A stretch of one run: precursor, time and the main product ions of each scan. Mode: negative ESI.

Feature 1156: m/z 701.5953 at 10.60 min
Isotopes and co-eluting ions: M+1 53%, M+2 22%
      m/z intensità
===================
 227.2013         5
 255.2333         4
 312.2920        19
 416.2570         4
 563.2864         4
 641.5078         3
 641.5739       100
 642.5754        59
 643.5762        15

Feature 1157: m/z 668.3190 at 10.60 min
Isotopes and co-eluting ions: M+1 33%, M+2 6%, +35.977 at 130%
      m/z intensità
===================
 112.9854        64
 116.9283        64
 255.2362        77
 312.2880        67
 533.3538       100

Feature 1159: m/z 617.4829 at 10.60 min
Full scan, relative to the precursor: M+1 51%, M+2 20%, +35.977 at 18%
      m/z intensità
===================
 145.0879         8
 363.1850        71
 364.1897        17
 531.3739        57
 532.3737        23
 533.3691         8
 601.4514       100
 602.4551        33
 603.4551         8
 617.4792        34

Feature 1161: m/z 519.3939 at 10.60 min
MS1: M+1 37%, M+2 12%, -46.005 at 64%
      m/z intensità
===================
 473.0792         5
 473.3852       100
 474.3897        45
 475.3887        12

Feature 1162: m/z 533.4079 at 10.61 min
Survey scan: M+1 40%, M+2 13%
      m/z intensità
===================
 473.3857       100
 474.3890        33
 475.3849         8

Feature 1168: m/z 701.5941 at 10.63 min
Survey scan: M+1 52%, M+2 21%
      m/z intensità
===================
 227.2011        13
 280.9827         5
 312.2929        18
 457.2799         3
 641.5740       100
 642.5757        47
 643.5757        14
 644.5858         4

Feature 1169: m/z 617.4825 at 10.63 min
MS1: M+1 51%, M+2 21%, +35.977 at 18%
      m/z intensità
===================
 126.9074         6
 363.1843       100
 364.1866        39
 531.3713        66
 532.3788        24
 533.3696        15
 601.4473        68
 602.4557        40
 603.4521        21
 617.4836        35

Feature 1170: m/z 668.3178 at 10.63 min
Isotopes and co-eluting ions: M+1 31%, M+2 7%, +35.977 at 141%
      m/z intensità
===================
 312.2930       100
 533.3499        92

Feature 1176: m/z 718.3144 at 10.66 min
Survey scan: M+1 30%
      m/z intensità
===================
 241.1780        13
 312.2916       100
 313.2970        23
 680.6161        10
 716.5948        10

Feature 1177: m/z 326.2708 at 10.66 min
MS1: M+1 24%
      m/z intensità
===================
 325.1826       100
 326.1910        67

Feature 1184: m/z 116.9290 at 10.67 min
      m/z intensità
===================
 100.9255        58
 116.9292       100

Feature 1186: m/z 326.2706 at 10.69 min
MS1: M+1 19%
      m/z intensità
===================
 282.2787       100

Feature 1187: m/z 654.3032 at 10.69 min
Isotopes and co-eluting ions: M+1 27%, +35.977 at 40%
      m/z intensità
===================
 112.9856       100
 118.9932         6
 312.2880         7

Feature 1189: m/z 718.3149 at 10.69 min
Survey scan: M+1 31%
      m/z intensità
===================
 126.9056        22
 312.2917       100
 680.6210        15

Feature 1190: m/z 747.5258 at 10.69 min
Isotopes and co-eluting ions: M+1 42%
      m/z intensità
===================
 100.9337        25
 126.9047        75
 227.2029       100
 228.2078        18
 255.2336        62
 282.2801        94
 326.2725        44
 463.2906        32
 701.5364        19
 747.5261        18

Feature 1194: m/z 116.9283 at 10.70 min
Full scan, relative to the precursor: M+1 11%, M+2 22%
      m/z intensità
===================
 100.9258        36
 116.9287       100

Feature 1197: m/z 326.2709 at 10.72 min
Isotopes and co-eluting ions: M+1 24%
      m/z intensità
===================
 282.2804       100

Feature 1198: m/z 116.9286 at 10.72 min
      m/z intensità
===================
 100.9255        32
 116.9287       100

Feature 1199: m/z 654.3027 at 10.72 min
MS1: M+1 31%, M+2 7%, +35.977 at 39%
      m/z intensità
===================
 112.9860       100
 118.9926         8
 162.9833        31
 312.2908         9
 313.2872         4

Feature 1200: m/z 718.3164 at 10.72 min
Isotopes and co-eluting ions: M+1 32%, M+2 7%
      m/z intensità
===================
 126.9054        25
 282.2832        11
 312.2919       100
 313.2990        14
 680.6119        18
 716.5974        30

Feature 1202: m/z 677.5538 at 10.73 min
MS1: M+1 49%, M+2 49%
      m/z intensità
===================
 126.9051       100

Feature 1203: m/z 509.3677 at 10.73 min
      m/z intensità
===================
 159.0474        58
 363.1886        64
 433.2589       100

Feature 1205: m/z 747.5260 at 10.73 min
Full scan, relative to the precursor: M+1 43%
      m/z intensità
===================
 102.9590        17
 126.9044        56
 227.2017       100
 228.2038        39
 255.2342        59
 282.2823        48
 326.2725        44
 463.2922        27
 464.2926        20
 701.5318        21

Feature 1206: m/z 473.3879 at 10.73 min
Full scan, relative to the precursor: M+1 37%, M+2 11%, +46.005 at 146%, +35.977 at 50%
      m/z intensità
===================
 219.0885        10
 387.2738        14
 457.3546         9
 473.3863       100

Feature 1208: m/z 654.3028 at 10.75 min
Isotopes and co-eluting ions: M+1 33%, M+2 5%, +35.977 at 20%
      m/z intensità
===================
 112.9854        32
 118.9928        52
 155.0125         3
 162.9830       100
 163.9876         5
 165.0131         4
 282.2841         2
 312.2913        57
 313.2931        10
 534.3021         3

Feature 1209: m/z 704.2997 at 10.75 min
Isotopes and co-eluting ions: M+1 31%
      m/z intensità
===================
 251.0592         6
 312.2838         6
 312.2943        15
 641.5717        24
 642.5728       100
 643.5748        58
 644.5752        22

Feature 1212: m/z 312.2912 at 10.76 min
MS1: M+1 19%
      m/z intensità
===================
 274.8829       100

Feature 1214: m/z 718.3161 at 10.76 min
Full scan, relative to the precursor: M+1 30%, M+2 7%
      m/z intensità
===================
 312.2922       100
 313.2926        19
 328.2896         7
 514.2742         5
 681.6319         6

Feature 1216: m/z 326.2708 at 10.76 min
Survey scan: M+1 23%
      m/z intensità
===================
 283.2881       100

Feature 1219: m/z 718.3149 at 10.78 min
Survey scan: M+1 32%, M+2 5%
      m/z intensità
===================
 116.9305         3
 312.2909       100
 313.2950        27
 314.2964         6
 671.6037         4
 716.6027         4

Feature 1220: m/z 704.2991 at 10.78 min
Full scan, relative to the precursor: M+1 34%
      m/z intensità
===================
 255.2342         6
 312.2924         8
 641.5735        17
 642.5778       100
 643.5491         7
 643.5807        33
 644.5763        22

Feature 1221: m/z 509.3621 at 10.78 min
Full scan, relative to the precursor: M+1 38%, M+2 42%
      m/z intensità
===================
 509.2626       100

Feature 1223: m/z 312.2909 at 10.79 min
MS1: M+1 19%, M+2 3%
      m/z intensità
===================
 312.2957       100

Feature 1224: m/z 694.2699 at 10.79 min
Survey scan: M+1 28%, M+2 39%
      m/z intensità
===================
 677.4465       100

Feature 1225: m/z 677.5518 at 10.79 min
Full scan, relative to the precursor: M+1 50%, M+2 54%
      m/z intensità
===================
 126.9052       100
 284.2624        34
 617.4839        31

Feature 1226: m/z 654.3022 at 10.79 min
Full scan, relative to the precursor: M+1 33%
      m/z intensità
===================
 112.9863         6
 118.9920        38
 162.9829       100
 163.9860         4
 312.2905        28
 313.2905         3
 313.2982         6
 534.3061         3

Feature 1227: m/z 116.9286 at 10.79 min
      m/z intensità
===================
 100.9263        24
 116.9286       100

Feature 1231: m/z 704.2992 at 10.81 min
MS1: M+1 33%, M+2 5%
      m/z intensità
===================
 227.2018         5
 312.2874        14
 313.3008         5
 641.5724        17
 642.5756       100
 643.5766        42
 643.6117         5
 644.5779        14

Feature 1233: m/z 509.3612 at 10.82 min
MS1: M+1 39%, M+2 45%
      m/z intensità
===================
 509.2610       100

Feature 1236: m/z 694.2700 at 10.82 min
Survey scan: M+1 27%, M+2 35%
      m/z intensità
===================
 634.5710        66
 648.6010       100

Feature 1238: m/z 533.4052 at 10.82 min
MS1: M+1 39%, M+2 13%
      m/z intensità
===================
 473.3846       100
 474.3856        36
 475.3875         7

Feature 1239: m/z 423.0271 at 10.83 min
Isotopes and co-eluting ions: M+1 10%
      m/z intensità
===================
 423.4187       100

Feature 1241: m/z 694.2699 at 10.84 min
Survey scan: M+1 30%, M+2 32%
      m/z intensità
===================
 126.9049        86
 329.2841        65
 330.2886       100
 640.3574        61

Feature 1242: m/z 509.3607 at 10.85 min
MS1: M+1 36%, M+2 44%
      m/z intensità
===================
 433.2660       100

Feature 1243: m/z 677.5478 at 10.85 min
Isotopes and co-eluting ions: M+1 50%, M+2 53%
      m/z intensità
===================
 126.9044       100

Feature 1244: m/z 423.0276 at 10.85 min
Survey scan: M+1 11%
      m/z intensità
===================
 365.1618       100

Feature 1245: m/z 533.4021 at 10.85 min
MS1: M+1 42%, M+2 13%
      m/z intensità
===================
 219.0902         2
 473.3852       100
 474.3875        44
 475.3888         8

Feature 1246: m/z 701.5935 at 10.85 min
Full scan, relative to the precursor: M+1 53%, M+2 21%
      m/z intensità
===================
 227.2004         6
 228.2083         3
 255.2356         4
 312.2921         8
 517.2933         2
 641.5735       100
 642.5742        48
 643.5740        13

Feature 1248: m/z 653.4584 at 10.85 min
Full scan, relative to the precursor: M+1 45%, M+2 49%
      m/z intensità
===================
 112.9870        24
 118.9920        56
 162.9830        63
 312.2925       100
 484.3064        33

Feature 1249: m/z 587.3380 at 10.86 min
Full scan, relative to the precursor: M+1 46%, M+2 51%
      m/z intensità
===================
 112.9867        20
 255.2335        36
 256.2376        18
 533.3539       100
 534.3555        18
 535.3570        37

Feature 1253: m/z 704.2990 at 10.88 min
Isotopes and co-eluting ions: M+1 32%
      m/z intensità
===================
 227.2024        10
 312.2938        47
 313.2954        19
 626.5469         5
 641.5717        23
 642.5753       100
 643.5753        39
 644.5770        16
 648.1862         6

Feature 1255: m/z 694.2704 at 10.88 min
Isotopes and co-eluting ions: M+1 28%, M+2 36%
      m/z intensità
===================
 126.9047       100
 289.9926        32

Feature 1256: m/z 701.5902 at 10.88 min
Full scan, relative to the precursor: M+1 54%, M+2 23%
      m/z intensità
===================
 227.2029         3
 312.2949         9
 401.2893         3
 456.2742         2
 476.2799         3
 641.5724       100
 642.5767        54
 643.5714        13

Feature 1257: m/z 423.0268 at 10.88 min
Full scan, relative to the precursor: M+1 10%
      m/z intensità
===================
 359.0081       100

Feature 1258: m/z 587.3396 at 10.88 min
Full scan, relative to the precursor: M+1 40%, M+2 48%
      m/z intensità
===================
 112.9861        53
 533.3493       100
 533.3798        16
 534.3534        29
 535.3557        16

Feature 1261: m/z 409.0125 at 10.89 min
      m/z intensità
===================
 389.2603       100
 390.2552        70

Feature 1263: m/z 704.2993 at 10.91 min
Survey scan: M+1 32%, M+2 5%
      m/z intensità
===================
 312.2913        55
 313.2917        20
 474.3940         8
 641.5731        29
 641.6476         9
 642.5759       100
 643.5757        46
 643.6738         9
 644.5714        13
 702.6298        10

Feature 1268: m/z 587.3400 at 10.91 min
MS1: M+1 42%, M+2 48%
      m/z intensità
===================
 112.9851        16
 255.2351        40
 256.2374        17
 466.0121        17
 533.3523       100
 534.3575        21

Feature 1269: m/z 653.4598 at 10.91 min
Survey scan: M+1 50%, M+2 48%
      m/z intensità
===================
 105.0152         5
 115.0183         9
 145.0288        16
 162.9825         7
 171.0082        12
 189.0186        28
 312.2903       100
 313.2917        22
 484.3052        45
 485.3095        13

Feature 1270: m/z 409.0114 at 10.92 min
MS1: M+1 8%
      m/z intensità
===================
 389.2519       100
 390.2610        71
 407.2669        39

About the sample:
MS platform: Bruker timsTOF
Sample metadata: run type: blank
Data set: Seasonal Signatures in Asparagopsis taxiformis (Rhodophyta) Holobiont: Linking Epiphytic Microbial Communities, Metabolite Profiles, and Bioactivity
